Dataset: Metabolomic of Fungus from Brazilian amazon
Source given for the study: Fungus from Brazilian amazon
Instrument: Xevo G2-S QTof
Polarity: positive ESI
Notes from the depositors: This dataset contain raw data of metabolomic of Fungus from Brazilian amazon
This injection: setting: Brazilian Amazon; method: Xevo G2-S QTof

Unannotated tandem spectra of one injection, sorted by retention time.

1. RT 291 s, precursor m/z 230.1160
peak & m/z (Th) & RelativeIntensity \\
1 & 218.056 & 32 \\
2 & 190.062 & 47 \\
3 & 162.067 & 9 \\
4 & 145.065 & 8 \\
5 & 141.959 & 9 \\
6 & 130.007 & 21 \\
7 & 128.950 & 11 \\
8 & 125.986 & 23 \\
9 & 124.015 & 20 \\
10 & 120.022 & 37 \\
11 & 117.069 & 100 \\
12 & 115.054 & 66 \\
13 & 113.965 & 9 \\
14 & 112.978 & 8 \\
15 & 111.020 & 27 \\
16 & 110.019 & 25 \\
17 & 102.032 & 22 \\
18 & 102.012 & 29 \\

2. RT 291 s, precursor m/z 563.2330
peak & m/z (Th) & RelativeIntensity \\
1 & 563.234 & 100 \\
2 & 549.313 & 1 \\
3 & 549.194 & 1 \\
4 & 548.246 & 1 \\
5 & 543.192 & 1 \\
6 & 531.290 & 1 \\
7 & 531.119 & 1 \\
8 & 483.537 & 1 \\
9 & 458.190 & 1 \\
10 & 388.699 & 1 \\
11 & 250.278 & 1 \\
12 & 174.855 & 1 \\
13 & 115.056 & 1 \\

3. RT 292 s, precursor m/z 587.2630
peak & m/z (Th) & RelativeIntensity \\
1 & 563.234 & 3 \\
2 & 551.242 & 4 \\
3 & 380.174 & 5 \\
4 & 379.171 & 13 \\
5 & 285.132 & 4 \\
6 & 267.125 & 7 \\
7 & 267.116 & 4 \\
8 & 249.109 & 8 \\
9 & 173.078 & 4 \\
10 & 156.072 & 6 \\
11 & 155.069 & 44 \\
12 & 137.059 & 36 \\
13 & 114.061 & 10 \\
14 & 113.059 & 100 \\

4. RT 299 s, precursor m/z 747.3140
peak & m/z (Th) & RelativeIntensity \\
1 & 747.322 & 66 \\
2 & 732.331 & 4 \\
3 & 731.319 & 6 \\
4 & 618.294 & 5 \\
5 & 617.290 & 17 \\
6 & 616.284 & 36 \\
7 & 615.278 & 100 \\
8 & 600.284 & 4 \\
9 & 599.283 & 14 \\
10 & 597.269 & 12 \\
11 & 128.954 & 5 \\
12 & 125.985 & 5 \\
13 & 120.024 & 11 \\
14 & 113.963 & 4 \\
15 & 111.020 & 10 \\
16 & 110.019 & 7 \\
17 & 102.034 & 12 \\
18 & 102.014 & 10 \\

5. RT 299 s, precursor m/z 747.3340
peak & m/z (Th) & RelativeIntensity \\
1 & 617.287 & 14 \\
2 & 616.281 & 31 \\
3 & 615.277 & 100 \\
4 & 601.285 & 6 \\
5 & 600.280 & 14 \\
6 & 599.281 & 43 \\
7 & 598.267 & 23 \\
8 & 597.267 & 47 \\
9 & 579.261 & 6 \\
10 & 365.122 & 8 \\
11 & 348.095 & 15 \\
12 & 347.110 & 24 \\
13 & 319.121 & 8 \\
14 & 304.105 & 6 \\
15 & 302.089 & 7 \\
16 & 205.161 & 9 \\
17 & 177.164 & 25 \\
18 & 136.061 & 22 \\

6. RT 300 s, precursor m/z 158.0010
peak & m/z (Th) & RelativeIntensity \\
1 & 158.002 & 16 \\
2 & 138.034 & 3 \\
3 & 125.003 & 11 \\
4 & 117.935 & 4 \\
5 & 116.975 & 8 \\
6 & 114.973 & 4 \\
7 & 106.992 & 100 \\
8 & 102.013 & 3 \\

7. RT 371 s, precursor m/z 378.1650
peak & m/z (Th) & RelativeIntensity \\
1 & 348.118 & 11 \\
2 & 334.100 & 21 \\
3 & 304.090 & 28 \\
4 & 291.077 & 20 \\
5 & 290.075 & 87 \\
6 & 280.052 & 13 \\
7 & 277.063 & 17 \\
8 & 276.059 & 71 \\
9 & 264.058 & 33 \\
10 & 263.052 & 41 \\
11 & 262.044 & 32 \\
12 & 252.058 & 15 \\
13 & 250.043 & 27 \\
14 & 249.036 & 24 \\
15 & 238.045 & 11 \\
16 & 226.040 & 22 \\
17 & 225.035 & 100 \\
18 & 224.029 & 27 \\

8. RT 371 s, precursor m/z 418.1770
peak & m/z (Th) & RelativeIntensity \\
1 & 418.176 & 100 \\
2 & 404.202 & 1 \\
3 & 403.234 & 2 \\
4 & 402.236 & 2 \\
5 & 402.224 & 9 \\
6 & 401.213 & 3 \\
7 & 400.251 & 1 \\
8 & 400.209 & 9 \\
9 & 372.217 & 1 \\
10 & 332.143 & 1 \\
11 & 222.112 & 2 \\

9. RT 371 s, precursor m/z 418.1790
peak & m/z (Th) & RelativeIntensity \\
1 & 418.176 & 100 \\
2 & 402.227 & 2 \\
3 & 382.200 & 1 \\
4 & 361.195 & 3 \\
5 & 334.138 & 3 \\
6 & 333.145 & 2 \\
7 & 332.140 & 10 \\
8 & 262.064 & 2 \\
9 & 223.116 & 1 \\
10 & 222.112 & 5 \\
11 & 204.103 & 1 \\
12 & 175.147 & 2 \\
13 & 151.111 & 4 \\
14 & 133.100 & 3 \\
15 & 124.038 & 2 \\
16 & 123.116 & 2 \\
17 & 109.100 & 1 \\
18 & 107.087 & 1 \\

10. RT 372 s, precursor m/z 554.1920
peak & m/z (Th) & RelativeIntensity \\
1 & 536.414 & 10 \\
2 & 467.180 & 26 \\
3 & 466.178 & 100 \\
4 & 465.180 & 13 \\
5 & 304.129 & 15 \\
6 & 304.016 & 27 \\
7 & 302.019 & 33 \\
8 & 274.023 & 7 \\
9 & 256.014 & 7 \\
10 & 253.179 & 23 \\
11 & 207.173 & 39 \\
12 & 189.163 & 47 \\
13 & 147.117 & 10 \\
14 & 133.100 & 11 \\
15 & 119.088 & 6 \\
16 & 111.116 & 7 \\
17 & 109.102 & 9 \\
18 & 107.086 & 7 \\

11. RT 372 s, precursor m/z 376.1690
peak & m/z (Th) & RelativeIntensity \\
1 & 332.103 & 18 \\
2 & 302.092 & 27 \\
3 & 290.074 & 29 \\
4 & 289.079 & 19 \\
5 & 288.077 & 92 \\
6 & 278.058 & 16 \\
7 & 276.059 & 25 \\
8 & 275.065 & 17 \\
9 & 274.061 & 62 \\
10 & 262.061 & 33 \\
11 & 261.053 & 36 \\
12 & 260.046 & 29 \\
13 & 248.045 & 27 \\
14 & 247.038 & 24 \\
15 & 225.035 & 36 \\
16 & 224.044 & 21 \\
17 & 223.038 & 100 \\
18 & 222.031 & 19 \\

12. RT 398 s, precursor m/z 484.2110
peak & m/z (Th) & RelativeIntensity \\
1 & 484.208 & 51 \\
2 & 438.188 & 16 \\
3 & 420.193 & 12 \\
4 & 270.206 & 13 \\
5 & 254.184 & 13 \\
6 & 253.180 & 100 \\
7 & 252.195 & 14 \\
8 & 232.038 & 30 \\
9 & 225.184 & 12 \\
10 & 224.201 & 28 \\
11 & 208.179 & 14 \\
12 & 207.174 & 72 \\
13 & 189.164 & 53 \\
14 & 188.029 & 16 \\
15 & 186.031 & 34 \\
16 & 186.012 & 24 \\
17 & 133.101 & 10 \\
18 & 123.115 & 9 \\

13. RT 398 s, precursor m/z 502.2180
peak & m/z (Th) & RelativeIntensity \\
1 & 418.173 & 13 \\
2 & 302.129 & 32 \\
3 & 253.178 & 16 \\
4 & 207.174 & 53 \\
5 & 190.167 & 18 \\
6 & 189.164 & 100 \\
7 & 186.012 & 25 \\
8 & 165.163 & 15 \\
9 & 151.111 & 20 \\
10 & 149.133 & 16 \\
11 & 147.116 & 26 \\
12 & 133.101 & 33 \\
13 & 125.096 & 15 \\
14 & 123.116 & 32 \\
15 & 121.101 & 16 \\
16 & 119.085 & 16 \\
17 & 109.102 & 43 \\
18 & 107.085 & 18 \\

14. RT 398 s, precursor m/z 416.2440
peak & m/z (Th) & RelativeIntensity \\
1 & 214.048 & 15 \\
2 & 164.069 & 30 \\
3 & 162.055 & 34 \\
4 & 147.116 & 39 \\
5 & 147.044 & 63 \\
6 & 133.101 & 63 \\
7 & 123.118 & 37 \\
8 & 123.079 & 15 \\
9 & 123.044 & 25 \\
10 & 121.101 & 36 \\
11 & 119.086 & 51 \\
12 & 111.021 & 32 \\
13 & 110.021 & 31 \\
14 & 109.102 & 100 \\
15 & 109.065 & 25 \\
16 & 107.086 & 39 \\
17 & 105.070 & 72 \\
18 & 102.032 & 22 \\

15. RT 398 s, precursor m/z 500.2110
peak & m/z (Th) & RelativeIntensity \\
1 & 500.207 & 49 \\
2 & 485.198 & 11 \\
3 & 484.196 & 44 \\
4 & 483.200 & 31 \\
5 & 482.197 & 100 \\
6 & 464.186 & 3 \\
7 & 253.182 & 7 \\

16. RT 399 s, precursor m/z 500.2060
peak & m/z (Th) & RelativeIntensity \\
1 & 484.196 & 21 \\
2 & 483.200 & 11 \\
3 & 482.197 & 36 \\
4 & 466.183 & 12 \\
5 & 464.185 & 27 \\
6 & 454.201 & 10 \\
7 & 436.190 & 20 \\
8 & 254.185 & 17 \\
9 & 253.182 & 100 \\
10 & 248.034 & 17 \\
11 & 225.187 & 14 \\
12 & 224.202 & 24 \\
13 & 208.179 & 13 \\
14 & 207.176 & 88 \\
15 & 189.165 & 67 \\
16 & 184.017 & 22 \\
17 & 123.118 & 11 \\
18 & 109.102 & 9 \\

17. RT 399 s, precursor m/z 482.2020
peak & m/z (Th) & RelativeIntensity \\
1 & 334.138 & 32 \\
2 & 332.143 & 71 \\
3 & 207.176 & 70 \\
4 & 202.028 & 35 \\
5 & 189.164 & 100 \\
6 & 186.014 & 30 \\
7 & 185.002 & 40 \\
8 & 184.018 & 72 \\
9 & 166.990 & 56 \\
10 & 157.006 & 43 \\
11 & 156.022 & 28 \\
12 & 147.117 & 40 \\
13 & 133.102 & 69 \\
14 & 123.118 & 57 \\
15 & 121.102 & 28 \\
16 & 119.086 & 26 \\
17 & 109.102 & 86 \\
18 & 107.087 & 38 \\

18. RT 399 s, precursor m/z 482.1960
peak & m/z (Th) & RelativeIntensity \\
1 & 262.061 & 32 \\
2 & 189.164 & 24 \\
3 & 184.017 & 52 \\
4 & 168.987 & 22 \\
5 & 166.989 & 65 \\
6 & 159.004 & 21 \\
7 & 157.006 & 67 \\
8 & 156.021 & 36 \\
9 & 148.039 & 22 \\
10 & 147.117 & 33 \\
11 & 133.101 & 76 \\
12 & 123.116 & 31 \\
13 & 121.102 & 46 \\
14 & 119.086 & 66 \\
15 & 109.102 & 100 \\
16 & 107.085 & 49 \\
17 & 107.049 & 34 \\
18 & 105.070 & 47 \\

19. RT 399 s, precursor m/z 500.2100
peak & m/z (Th) & RelativeIntensity \\
1 & 500.210 & 49 \\
2 & 485.199 & 10 \\
3 & 484.198 & 43 \\
4 & 483.202 & 31 \\
5 & 482.199 & 100 \\
6 & 253.183 & 7 \\

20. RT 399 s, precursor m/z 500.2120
peak & m/z (Th) & RelativeIntensity \\
1 & 484.197 & 19 \\
2 & 483.202 & 11 \\
3 & 482.201 & 42 \\
4 & 464.189 & 29 \\
5 & 454.202 & 13 \\
6 & 436.193 & 20 \\
7 & 254.187 & 17 \\
8 & 253.184 & 100 \\
9 & 248.036 & 21 \\
10 & 225.189 & 14 \\
11 & 224.204 & 21 \\
12 & 208.181 & 15 \\
13 & 207.178 & 93 \\
14 & 190.169 & 11 \\
15 & 189.166 & 70 \\
16 & 184.018 & 22 \\
17 & 123.118 & 13 \\
18 & 109.103 & 11 \\

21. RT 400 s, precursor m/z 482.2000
peak & m/z (Th) & RelativeIntensity \\
1 & 332.146 & 38 \\
2 & 248.038 & 23 \\
3 & 207.178 & 52 \\
4 & 202.030 & 32 \\
5 & 189.167 & 100 \\
6 & 185.002 & 24 \\
7 & 184.019 & 77 \\
8 & 166.992 & 39 \\
9 & 157.009 & 27 \\
10 & 156.023 & 21 \\
11 & 149.135 & 18 \\
12 & 147.120 & 31 \\
13 & 133.103 & 53 \\
14 & 123.119 & 45 \\
15 & 121.104 & 28 \\
16 & 119.087 & 29 \\
17 & 109.103 & 63 \\
18 & 107.087 & 32 \\

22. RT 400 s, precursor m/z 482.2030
peak & m/z (Th) & RelativeIntensity \\
1 & 189.166 & 21 \\
2 & 185.003 & 22 \\
3 & 184.018 & 40 \\
4 & 168.989 & 26 \\
5 & 166.993 & 44 \\
6 & 159.003 & 23 \\
7 & 157.008 & 26 \\
8 & 156.024 & 32 \\
9 & 149.024 & 28 \\
10 & 148.041 & 19 \\
11 & 147.119 & 27 \\
12 & 133.103 & 60 \\
13 & 123.120 & 22 \\
14 & 119.087 & 43 \\
15 & 109.103 & 100 \\
16 & 107.087 & 51 \\
17 & 107.051 & 20 \\
18 & 105.072 & 28 \\

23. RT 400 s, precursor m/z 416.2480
peak & m/z (Th) & RelativeIntensity \\
1 & 416.246 & 100 \\
2 & 402.261 & 1 \\
3 & 399.235 & 1 \\
4 & 398.234 & 3 \\
5 & 397.668 & 1 \\
6 & 253.179 & 1 \\
7 & 207.173 & 1 \\

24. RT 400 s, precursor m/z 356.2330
peak & m/z (Th) & RelativeIntensity \\
1 & 339.218 & 3 \\
2 & 338.214 & 12 \\
3 & 268.137 & 7 \\
4 & 243.123 & 4 \\
5 & 242.120 & 19 \\
6 & 228.104 & 8 \\
7 & 214.089 & 5 \\
8 & 201.076 & 17 \\
9 & 200.073 & 100 \\

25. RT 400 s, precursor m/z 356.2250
peak & m/z (Th) & RelativeIntensity \\
1 & 242.119 & 8 \\
2 & 228.103 & 11 \\
3 & 214.088 & 6 \\
4 & 201.076 & 16 \\
5 & 200.072 & 100 \\

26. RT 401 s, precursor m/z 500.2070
peak & m/z (Th) & RelativeIntensity \\
1 & 332.147 & 15 \\
2 & 261.054 & 15 \\
3 & 189.164 & 34 \\
4 & 184.017 & 35 \\
5 & 166.992 & 22 \\
6 & 157.006 & 26 \\
7 & 156.022 & 18 \\
8 & 148.039 & 15 \\
9 & 147.117 & 35 \\
10 & 137.097 & 18 \\
11 & 133.103 & 71 \\
12 & 123.118 & 45 \\
13 & 123.079 & 19 \\
14 & 121.102 & 24 \\
15 & 119.087 & 49 \\
16 & 109.102 & 100 \\
17 & 107.086 & 40 \\
18 & 105.071 & 41 \\

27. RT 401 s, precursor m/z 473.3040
peak & m/z (Th) & RelativeIntensity \\
1 & 473.303 & 100 \\
2 & 459.295 & 1 \\
3 & 459.241 & 3 \\
4 & 458.291 & 4 \\
5 & 457.283 & 1 \\
6 & 456.273 & 3 \\
7 & 455.319 & 1 \\
8 & 455.280 & 1 \\
9 & 455.261 & 1 \\
10 & 399.222 & 1 \\
11 & 339.253 & 2 \\
12 & 279.233 & 3 \\
13 & 252.203 & 1 \\
14 & 252.195 & 1 \\
15 & 224.203 & 2 \\
16 & 109.103 & 1 \\

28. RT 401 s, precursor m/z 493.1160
peak & m/z (Th) & RelativeIntensity \\
1 & 493.119 & 100 \\
2 & 477.113 & 4 \\
3 & 476.110 & 19 \\
4 & 475.107 & 61 \\
5 & 447.112 & 6 \\

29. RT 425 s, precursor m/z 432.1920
peak & m/z (Th) & RelativeIntensity \\
1 & 432.193 & 15 \\
2 & 369.217 & 5 \\
3 & 356.183 & 4 \\
4 & 349.139 & 4 \\
5 & 348.172 & 9 \\
6 & 348.149 & 7 \\
7 & 347.158 & 9 \\
8 & 346.156 & 33 \\
9 & 332.142 & 9 \\
10 & 317.119 & 4 \\
11 & 262.063 & 5 \\
12 & 207.173 & 5 \\
13 & 189.163 & 8 \\
14 & 164.070 & 4 \\
15 & 147.042 & 5 \\
16 & 109.102 & 8 \\
17 & 107.086 & 4 \\
18 & 101.060 & 100 \\

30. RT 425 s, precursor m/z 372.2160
peak & m/z (Th) & RelativeIntensity \\
1 & 240.108 & 5 \\
2 & 226.086 & 5 \\
3 & 216.064 & 7 \\
4 & 214.086 & 6 \\
5 & 201.074 & 12 \\
6 & 201.067 & 4 \\
7 & 200.071 & 100 \\
8 & 199.063 & 5 \\
9 & 198.055 & 4 \\
10 & 171.068 & 5 \\
11 & 146.061 & 7 \\
12 & 144.085 & 4 \\
13 & 142.073 & 4 \\
14 & 132.082 & 9 \\
15 & 130.065 & 12 \\
16 & 118.067 & 4 \\
17 & 115.055 & 5 \\
18 & 101.059 & 7 \\
